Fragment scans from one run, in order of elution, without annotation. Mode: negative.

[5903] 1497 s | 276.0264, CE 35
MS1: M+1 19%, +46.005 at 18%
102.0080 29 | 178.0144 53 | 180.0302 74 | 181.0139 23 | 190.0145 205 | 194.0094 32 | 205.0257 167 | 206.0095 1000 | 233.0207 21 | 249.0161 43 | 276.0270 92

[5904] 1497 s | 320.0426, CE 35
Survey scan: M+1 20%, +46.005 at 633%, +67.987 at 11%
112.9976 8 | 141.0189 11 | 165.0193 238 | 180.0171 16 | 190.0144 119 | 222.0043 13 | 241.0256 7 | 255.0283 15 | 266.0207 42 | 279.0281 24 | 293.0061 14 | 293.0323 205 | 304.0239 91 | 320.0426 1000

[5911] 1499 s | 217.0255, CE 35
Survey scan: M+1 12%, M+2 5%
190.0145 1000 | 217.0256 241

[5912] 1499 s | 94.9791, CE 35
76.9686 1000 | 94.9791 632

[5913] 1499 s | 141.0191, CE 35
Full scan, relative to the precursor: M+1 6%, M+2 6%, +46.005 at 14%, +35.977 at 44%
65.0131 174 | 65.9971 33 | 90.0083 29 | 97.0642 22 | 114.0083 1000 | 115.0118 33 | 115.9331 133 | 141.0191 726

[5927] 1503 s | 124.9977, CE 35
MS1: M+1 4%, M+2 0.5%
81.0080 15 | 87.9733 6 | 89.9355 6 | 92.0270 7 | 124.9978 1000

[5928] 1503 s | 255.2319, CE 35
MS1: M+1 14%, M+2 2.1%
255.2319 1000 | 255.2866 6

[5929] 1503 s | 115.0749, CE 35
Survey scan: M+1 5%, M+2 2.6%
59.0124 70 | 69.0332 9 | 71.0122 18 | 71.0487 374 | 73.0392 14 | 74.0231 13 | 87.0552 11 | 89.0128 37 | 97.0281 43 | 98.0232 12 | 110.0533 8 | 115.0749 1000

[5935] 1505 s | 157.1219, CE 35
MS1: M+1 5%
102.0083 640 | 113.0592 50 | 113.0958 17 | 130.0032 176 | 157.1220 1000

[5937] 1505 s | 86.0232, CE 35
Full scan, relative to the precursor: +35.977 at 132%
55.3177 11 | 59.0125 18 | 86.0233 1000

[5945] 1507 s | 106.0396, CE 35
64.0051 12 | 64.0178 77 | 65.0130 156 | 106.0396 1000

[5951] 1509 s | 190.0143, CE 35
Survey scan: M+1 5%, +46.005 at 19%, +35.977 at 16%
65.9971 10 | 114.0080 19 | 136.0137 6 | 136.9979 14 | 164.0096 8 | 190.0145 1000

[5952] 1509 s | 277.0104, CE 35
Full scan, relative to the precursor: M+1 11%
178.0146 23 | 190.0144 43 | 206.0095 1000 | 207.0130 80 | 277.0099 139

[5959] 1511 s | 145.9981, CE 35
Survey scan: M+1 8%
65.9971 1000 | 67.0005 34 | 102.0084 84 | 119.0071 27 | 145.9981 462

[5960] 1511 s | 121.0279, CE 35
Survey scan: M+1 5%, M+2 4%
65.9971 606 | 67.0004 19 | 79.9558 50 | 93.0331 74 | 94.0284 39 | 94.9915 34 | 121.0281 1000

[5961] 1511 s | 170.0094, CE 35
65.9971 620 | 89.0129 133 | 90.0081 131 | 100.9863 109 | 102.0082 236 | 116.0238 117 | 118.0033 530 | 127.0156 86 | 127.0752 126 | 142.9637 472 | 143.0065 133 | 144.0188 1000 | 153.0904 84 | 170.0100 581

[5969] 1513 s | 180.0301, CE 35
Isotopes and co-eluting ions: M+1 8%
65.0130 24 | 65.9971 12 | 66.0164 20 | 67.0004 9 | 102.0079 7 | 109.0027 15 | 110.0062 19 | 126.0082 87 | 136.0135 5 | 137.0175 15 | 153.0193 29 | 180.0301 1000

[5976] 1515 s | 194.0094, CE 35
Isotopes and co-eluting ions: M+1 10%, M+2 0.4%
65.9971 1000 | 90.0082 21 | 102.0083 472 | 118.0032 22 | 142.0030 30 | 164.0119 25 | 166.0144 26 | 194.0094 680

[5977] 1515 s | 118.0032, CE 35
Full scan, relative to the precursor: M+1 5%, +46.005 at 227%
55.0193 6 | 59.0280 7 | 65.9971 75 | 115.0551 7 | 118.0032 1000

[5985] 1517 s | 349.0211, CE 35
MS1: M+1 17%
157.0142 65 | 165.0193 1000 | 190.0145 88 | 206.0098 42 | 266.0211 99 | 293.0321 135 | 294.0155 229 | 321.0262 105 | 349.0199 275

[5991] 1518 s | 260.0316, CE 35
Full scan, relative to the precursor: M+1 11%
190.0145 1000 | 206.0097 39 | 217.0256 374 | 260.0320 25

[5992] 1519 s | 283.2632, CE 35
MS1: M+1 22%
190.0141 10 | 217.0250 6 | 229.0257 7 | 256.0370 48 | 283.2631 1000

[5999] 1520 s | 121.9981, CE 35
65.0130 43 | 65.9971 220 | 66.0333 74 | 67.0003 120 | 79.0285 48 | 79.9559 45 | 81.0441 64 | 94.0284 399 | 95.0122 32 | 95.0238 57 | 121.9982 1000

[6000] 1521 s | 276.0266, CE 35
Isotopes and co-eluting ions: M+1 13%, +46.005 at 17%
102.0081 33 | 178.0145 51 | 180.0301 75 | 181.0145 26 | 190.0145 217 | 192.0302 22 | 194.0091 38 | 205.0256 183 | 206.0095 1000 | 233.0200 24 | 240.0152 27 | 249.0162 48 | 276.0271 90

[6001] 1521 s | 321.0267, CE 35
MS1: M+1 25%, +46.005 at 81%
165.0193 1000 | 190.0144 91 | 266.0210 123 | 293.0320 132 | 294.0356 24

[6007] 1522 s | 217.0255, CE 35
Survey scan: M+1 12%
190.0145 1000 | 217.0256 253

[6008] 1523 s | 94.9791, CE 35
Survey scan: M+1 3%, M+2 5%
76.9686 1000 | 94.9792 631

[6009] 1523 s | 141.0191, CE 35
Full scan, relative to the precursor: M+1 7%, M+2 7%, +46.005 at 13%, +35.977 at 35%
65.0131 187 | 65.9971 42 | 90.0083 40 | 114.0083 1000 | 115.0118 41 | 115.9331 109 | 141.0191 723

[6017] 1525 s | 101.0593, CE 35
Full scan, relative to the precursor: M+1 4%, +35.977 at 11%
56.9944 14 | 58.0284 19 | 60.0077 93 | 60.9917 573 | 72.9917 16 | 73.0280 27 | 73.9950 14 | 101.0593 1000

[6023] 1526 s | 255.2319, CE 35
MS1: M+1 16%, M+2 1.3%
255.2320 1000 | 255.2885 6

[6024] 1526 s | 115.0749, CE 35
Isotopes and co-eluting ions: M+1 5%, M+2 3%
59.0124 74 | 71.0123 25 | 71.0488 474 | 72.0436 10 | 72.0521 12 | 73.0390 11 | 74.0233 22 | 87.0547 12 | 89.0129 41 | 97.0282 61 | 98.0232 19 | 115.0750 1000

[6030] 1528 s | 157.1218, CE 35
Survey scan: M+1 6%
102.0083 661 | 113.0593 58 | 113.0956 28 | 130.0032 182 | 130.0397 16 | 157.1219 1000

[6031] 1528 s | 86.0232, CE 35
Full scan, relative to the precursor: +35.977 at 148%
59.0123 21 | 86.0233 1000

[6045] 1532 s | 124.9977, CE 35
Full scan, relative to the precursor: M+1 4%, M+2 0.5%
81.0079 12 | 124.9978 1000

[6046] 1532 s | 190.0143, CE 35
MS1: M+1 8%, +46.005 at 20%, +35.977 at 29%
65.9969 8 | 114.0082 18 | 136.0135 5 | 136.9981 15 | 164.0093 6 | 190.0145 1000

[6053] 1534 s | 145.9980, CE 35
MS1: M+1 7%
65.9971 1000 | 67.0005 29 | 102.0083 81 | 119.0068 26 | 145.9981 417

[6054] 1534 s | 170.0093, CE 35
65.9971 560 | 67.0003 109 | 89.0129 158 | 90.0082 153 | 100.9864 147 | 102.0084 166 | 116.0238 104 | 118.0033 497 | 127.0752 106 | 142.1227 75 | 142.9637 409 | 143.0065 98 | 144.0188 1000 | 170.0099 539

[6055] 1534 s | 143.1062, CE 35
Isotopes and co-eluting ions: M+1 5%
57.0332 20 | 59.0124 34 | 71.0486 18 | 73.0280 39 | 83.0487 31 | 87.0072 18 | 89.0129 60 | 97.0643 29 | 99.0437 115 | 99.0801 62 | 100.0025 38 | 116.0237 30 | 125.0592 46 | 143.1062 1000

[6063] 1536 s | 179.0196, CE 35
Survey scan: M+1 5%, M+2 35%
65.0130 1000 | 65.9970 518 | 93.0080 53 | 108.0188 154 | 109.0028 800 | 126.0086 28 | 136.0137 448 | 152.0089 41 | 161.9937 37 | 179.0219 104

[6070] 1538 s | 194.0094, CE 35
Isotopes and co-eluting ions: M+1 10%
65.9970 1000 | 102.0082 436 | 118.0032 25 | 142.0032 22 | 164.0112 24 | 166.0145 29 | 194.0094 679

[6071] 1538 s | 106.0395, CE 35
63.9608 5 | 64.0052 13 | 64.0178 92 | 65.0131 169 | 65.9968 15 | 78.9844 8 | 79.0287 7 | 106.0395 1000

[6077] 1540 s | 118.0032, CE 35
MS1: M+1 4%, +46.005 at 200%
65.9971 76 | 78.0666 8 | 118.0032 1000

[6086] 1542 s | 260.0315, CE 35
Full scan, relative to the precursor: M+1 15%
190.0145 1000 | 206.0093 40 | 217.0255 375 | 260.0324 20

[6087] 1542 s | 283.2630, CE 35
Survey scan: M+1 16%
190.0144 11 | 217.0256 6 | 229.0254 8 | 256.0367 44 | 283.2630 1000

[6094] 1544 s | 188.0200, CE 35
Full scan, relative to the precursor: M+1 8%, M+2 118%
65.0131 174 | 65.9971 154 | 89.9973 21 | 90.0083 79 | 114.0083 21 | 117.0082 88 | 117.0192 45 | 118.0032 1000 | 145.0139 51 | 160.0135 126 | 160.0253 36 | 161.0091 511

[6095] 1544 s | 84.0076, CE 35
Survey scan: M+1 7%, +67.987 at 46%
51.0354 179 | 84.0076 1000

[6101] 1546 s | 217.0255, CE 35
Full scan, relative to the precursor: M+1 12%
190.0145 1000 | 191.0179 21 | 217.0255 243

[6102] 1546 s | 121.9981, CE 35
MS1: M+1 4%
65.0129 60 | 65.9970 281 | 67.0004 112 | 68.9528 48 | 81.0442 112 | 82.0286 51 | 94.0284 454 | 95.0235 52 | 121.9982 1000

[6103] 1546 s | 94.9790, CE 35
76.9686 1000 | 94.9791 675

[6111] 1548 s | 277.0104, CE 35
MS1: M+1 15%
178.0145 26 | 190.0143 46 | 206.0095 1000 | 207.0129 81 | 277.0099 149

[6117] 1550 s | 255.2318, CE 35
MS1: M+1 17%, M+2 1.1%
255.2319 1000 | 255.2870 6

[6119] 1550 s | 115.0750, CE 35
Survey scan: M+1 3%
59.0124 89 | 69.0330 14 | 71.0125 31 | 71.0487 491 | 72.0439 12 | 72.0519 11 | 73.0392 17 | 74.0231 26 | 87.0548 13 | 89.0130 43 | 97.0281 65 | 97.0390 14 | 98.0232 15 | 115.0749 1000

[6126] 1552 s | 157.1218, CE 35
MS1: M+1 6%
102.0083 692 | 113.0593 58 | 113.0958 28 | 130.0031 207 | 130.0395 24 | 157.1219 1000

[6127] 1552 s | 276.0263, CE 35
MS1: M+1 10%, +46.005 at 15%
102.0080 34 | 178.0145 43 | 180.0303 71 | 181.0140 28 | 190.0145 200 | 194.0094 33 | 205.0256 168 | 206.0095 1000 | 233.0206 23 | 240.0153 22 | 249.0167 42 | 276.0273 91

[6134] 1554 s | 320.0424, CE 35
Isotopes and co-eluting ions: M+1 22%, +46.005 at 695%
112.9977 11 | 140.0236 8 | 141.0188 11 | 165.0193 238 | 180.0172 12 | 190.0144 130 | 241.0258 8 | 255.0287 14 | 266.0207 39 | 279.0298 22 | 293.0064 10 | 293.0321 196 | 304.0240 86 | 320.0426 1000

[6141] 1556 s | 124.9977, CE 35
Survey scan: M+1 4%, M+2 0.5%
54.0067 6 | 124.9978 1000

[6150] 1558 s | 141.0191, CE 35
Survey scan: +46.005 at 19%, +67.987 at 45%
65.0131 184 | 65.9970 39 | 90.0082 41 | 97.0645 25 | 97.9869 24 | 111.0072 22 | 114.0082 1000 | 115.0117 36 | 115.9331 109 | 141.0191 722

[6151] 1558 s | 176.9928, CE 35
65.9971 113 | 77.0130 176 | 90.0083 1000 | 100.9712 85 | 102.0082 124 | 105.0079 161 | 108.0190 102 | 121.9869 395 | 133.9982 143 | 135.9434 90 | 149.9820 299 | 150.0294 115 | 167.9925 907 | 176.9928 194

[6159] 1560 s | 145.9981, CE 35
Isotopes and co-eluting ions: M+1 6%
65.9970 1000 | 67.0004 33 | 102.0082 89 | 145.9980 442

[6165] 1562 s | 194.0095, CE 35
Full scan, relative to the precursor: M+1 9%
65.9971 1000 | 102.0083 435 | 142.0033 22 | 164.0117 33 | 166.0148 22 | 194.0095 632

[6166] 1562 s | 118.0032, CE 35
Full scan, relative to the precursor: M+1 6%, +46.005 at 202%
65.9971 92 | 93.9586 7 | 118.0033 1000

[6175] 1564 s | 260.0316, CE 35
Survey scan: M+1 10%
190.0145 1000 | 206.0098 45 | 217.0255 377 | 260.0315 23

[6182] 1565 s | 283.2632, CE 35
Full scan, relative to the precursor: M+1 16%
190.0143 7 | 229.0260 8 | 256.0368 45 | 283.2631 1000

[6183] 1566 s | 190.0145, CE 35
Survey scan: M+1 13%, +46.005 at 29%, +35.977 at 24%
65.9969 9 | 114.0083 20 | 136.9976 11 | 164.0094 6 | 190.0145 1000

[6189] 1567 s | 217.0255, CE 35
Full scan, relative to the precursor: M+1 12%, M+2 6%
190.0145 1000 | 217.0256 237

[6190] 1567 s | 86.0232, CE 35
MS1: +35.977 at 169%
54.2914 10 | 59.0125 21 | 68.9701 8 | 86.0233 1000

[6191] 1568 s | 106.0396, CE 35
63.9608 7 | 64.0178 86 | 65.0131 136 | 65.9969 17 | 67.9617 7 | 106.0395 1000

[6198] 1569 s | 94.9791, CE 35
76.9685 1000 | 94.9791 765

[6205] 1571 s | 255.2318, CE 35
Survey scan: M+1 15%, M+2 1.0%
255.2319 1000

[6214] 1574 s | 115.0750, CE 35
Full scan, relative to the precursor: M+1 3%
59.0125 84 | 71.0121 24 | 71.0488 541 | 72.0439 14 | 72.0521 11 | 73.0393 21 | 74.0233 29 | 89.0132 56 | 97.0280 65 | 98.0234 26 | 115.0749 1000

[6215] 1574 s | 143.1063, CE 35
57.0330 17 | 59.0124 38 | 71.0486 21 | 73.0281 46 | 83.0488 35 | 87.0072 27 | 89.0130 75 | 97.0644 35 | 99.0437 126 | 99.0801 67 | 100.0025 54 | 116.0237 35 | 125.0594 49 | 143.1062 1000

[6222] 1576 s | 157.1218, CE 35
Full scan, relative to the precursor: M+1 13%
83.0123 17 | 102.0083 749 | 113.0593 65 | 113.0959 28 | 130.0032 195 | 130.0396 20 | 139.0747 16 | 157.1220 1000

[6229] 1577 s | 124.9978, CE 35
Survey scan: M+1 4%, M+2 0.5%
81.0078 15 | 97.0020 6 | 124.9978 1000

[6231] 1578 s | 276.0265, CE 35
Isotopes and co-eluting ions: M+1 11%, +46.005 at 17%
102.0079 30 | 178.0143 31 | 180.0301 73 | 181.0143 28 | 190.0145 181 | 194.0094 35 | 205.0256 142 | 206.0095 1000 | 233.0201 21 | 240.0156 25 | 249.0163 37 | 276.0273 85

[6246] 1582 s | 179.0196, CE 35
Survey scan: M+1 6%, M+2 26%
65.0131 1000 | 65.9970 572 | 93.0079 48 | 108.0188 181 | 109.0028 812 | 126.0081 30 | 136.0137 486 | 152.0088 47 | 161.9933 45 | 179.0218 105

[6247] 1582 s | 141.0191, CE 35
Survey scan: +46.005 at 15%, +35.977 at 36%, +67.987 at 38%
65.0130 195 | 65.9971 48 | 90.0082 47 | 97.0646 29 | 97.9869 26 | 111.0075 33 | 114.0082 1000 | 115.0117 30 | 115.9331 106 | 141.0191 785

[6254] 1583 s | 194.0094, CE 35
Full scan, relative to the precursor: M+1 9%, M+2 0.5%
65.9971 1000 | 102.0083 468 | 142.0029 26 | 164.0118 25 | 166.0149 33 | 194.0094 640

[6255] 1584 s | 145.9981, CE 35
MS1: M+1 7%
65.9971 1000 | 67.0004 37 | 102.0083 84 | 145.9981 412

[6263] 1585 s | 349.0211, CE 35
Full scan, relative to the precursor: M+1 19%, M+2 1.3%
157.0141 72 | 165.0192 1000 | 190.0143 79 | 206.0095 49 | 266.0209 117 | 293.0318 130 | 294.0156 230 | 321.0262 110 | 349.0202 277

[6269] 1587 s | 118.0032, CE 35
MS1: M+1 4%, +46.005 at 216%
65.9971 73 | 68.0273 6 | 118.0032 1000

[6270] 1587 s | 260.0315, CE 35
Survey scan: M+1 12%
190.0145 1000 | 206.0095 46 | 217.0256 391 | 260.0318 21

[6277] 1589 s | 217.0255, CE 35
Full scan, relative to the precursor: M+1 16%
190.0145 1000 | 217.0256 257

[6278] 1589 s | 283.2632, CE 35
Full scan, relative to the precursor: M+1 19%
190.0145 12 | 217.0255 5 | 256.0370 38 | 283.2631 1000

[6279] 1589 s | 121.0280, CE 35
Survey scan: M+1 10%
65.9971 619 | 71.0316 18 | 79.9558 27 | 93.0331 88 | 94.0282 44 | 94.9916 20 | 121.0281 1000

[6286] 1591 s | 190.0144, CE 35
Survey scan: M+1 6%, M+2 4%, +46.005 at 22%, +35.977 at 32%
65.9969 8 | 114.0079 16 | 136.0140 5 | 136.9976 14 | 164.0096 8 | 190.0144 1000

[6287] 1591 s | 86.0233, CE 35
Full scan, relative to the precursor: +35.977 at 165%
77.9994 7 | 86.0232 1000

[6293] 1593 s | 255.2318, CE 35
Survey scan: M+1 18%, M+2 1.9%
255.1761 6 | 255.2319 1000 | 255.2871 5

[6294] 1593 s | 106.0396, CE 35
61.9638 6 | 63.9609 7 | 64.0051 11 | 64.0178 64 | 65.0131 174 | 65.9970 14 | 106.0395 1000

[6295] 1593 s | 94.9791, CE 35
76.9686 1000 | 94.9791 821

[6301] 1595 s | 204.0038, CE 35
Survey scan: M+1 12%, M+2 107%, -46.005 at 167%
65.9970 82 | 89.0130 1000 | 90.0083 90 | 102.0083 95 | 116.0239 164 | 117.0079 213 | 133.0028 85 | 133.9980 191 | 148.9978 117 | 149.9926 74 | 160.0138 851 | 176.0085 64 | 178.0144 142 | 204.0034 186

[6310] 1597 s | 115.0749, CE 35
59.0124 104 | 71.0124 39 | 71.0487 618 | 72.0439 26 | 72.0520 16 | 73.0278 15 | 73.0392 20 | 74.0233 37 | 87.0548 21 | 89.0129 44 | 97.0281 78 | 97.0392 15 | 98.0232 22 | 115.0749 1000

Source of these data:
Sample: a blank or control run
MassIVE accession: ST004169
